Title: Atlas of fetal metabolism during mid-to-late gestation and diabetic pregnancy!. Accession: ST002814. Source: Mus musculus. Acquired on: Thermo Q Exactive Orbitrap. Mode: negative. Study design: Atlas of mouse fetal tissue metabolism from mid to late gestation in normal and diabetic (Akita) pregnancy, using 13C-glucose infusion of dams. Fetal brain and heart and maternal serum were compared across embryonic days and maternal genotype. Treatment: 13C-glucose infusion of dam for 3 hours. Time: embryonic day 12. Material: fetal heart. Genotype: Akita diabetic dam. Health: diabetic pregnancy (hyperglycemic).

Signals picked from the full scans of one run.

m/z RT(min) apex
575.1342 7.94 8.5e4
324.0933 7.94 7.5e4
193.0346 7.94 7.5e4
292.0276 7.94 7.1e4
576.1370 7.94 6.0e4
272.0630 7.94 5.8e4
628.1760 7.94 5.3e4
217.0822 7.94 5.2e4
182.8972 7.94 4.9e4
302.0987 7.94 4.6e4
184.9515 7.94 2.9e4
314.0622 7.94 2.9e4
79.9556 8.00 2.4e5
594.1398 8.00 1.9e5
173.0080 8.00 1.7e5
290.0623 8.00 1.4e5
271.0603 8.00 1.3e5
455.0946 8.00 8.1e4
71.5150 8.00 6.9e4
326.1086 8.00 6.8e4
600.1597 8.00 6.7e4
357.1332 8.00 5.2e4
170.0194 8.00 4.5e4
456.0979 8.00 4.3e4
332.1292 8.00 4.1e4
328.1157 8.00 4.0e4
139.0058 8.00 3.8e4
182.9292 8.00 3.5e4
461.1141 8.00 3.0e4
186.1128 8.00 2.9e4
282.0284 8.04 2.5e5
204.0505 8.04 2.3e5
144.0051 8.04 1.9e5
308.0981 8.04 1.4e5
292.0666 8.04 1.2e5
302.0545 8.04 1.0e5
397.1140 8.04 8.9e4
286.1885 8.04 6.7e4
314.1188 8.04 6.5e4
310.1048 8.04 6.3e4
309.1015 8.04 6.0e4
144.0654 8.04 5.8e4
189.0395 8.04 5.2e4
488.1607 8.04 4.3e4
107.0440 8.04 4.3e4
243.0616 8.04 4.0e4
777.2054 8.04 3.9e4
244.0220 8.04 3.8e4
320.0105 8.04 3.3e4
171.0765 8.04 2.7e4
475.1453 8.09 2.8e5
175.0237 8.09 2.3e5
293.0986 8.09 2.1e5
145.9982 8.09 2.0e5
146.0210 8.09 1.8e5
201.0589 8.09 1.8e5
104.0614 8.09 1.6e5
202.0623 8.09 1.5e5
135.0384 8.09 1.5e5
294.1016 8.09 1.1e5
146.0326 8.09 1.1e5
454.1255 8.09 9.8e4
182.9545 8.09 9.1e4
152.0009 8.09 9.0e4
295.1049 8.09 9.0e4
472.1349 8.09 8.7e4
652.1915 8.09 8.2e4
258.0381 8.09 8.2e4
146.0934 8.09 7.9e4
96.9763 8.09 7.4e4
169.0300 8.09 6.9e4
190.0349 8.09 6.8e4
498.1466 8.09 6.6e4
637.1913 8.09 6.6e4
351.0932 8.09 6.2e4
799.2437 8.09 5.7e4
182.0448 8.09 5.6e4
512.1766 8.09 5.4e4
154.0262 8.09 4.8e4
287.1008 8.09 4.3e4
156.0655 8.09 4.1e4
490.1394 8.09 4.1e4
219.0503 8.09 3.5e4
476.1077 8.09 3.5e4
658.2112 8.09 3.4e4
148.0270 8.09 2.8e4
300.0391 8.09 2.7e4
168.0419 8.14 2.4e5
168.0268 8.14 2.2e5
200.0684 8.14 2.0e5
427.1242 8.14 2.0e5
659.2302 8.14 1.9e5
315.0805 8.14 1.8e5
280.0352 8.14 1.5e5
476.1641 8.14 1.5e5
228.0635 8.14 1.4e5
95.9604 8.14 1.4e5
316.0837 8.14 1.1e5
365.1240 8.14 9.1e4
478.1706 8.14 7.6e4
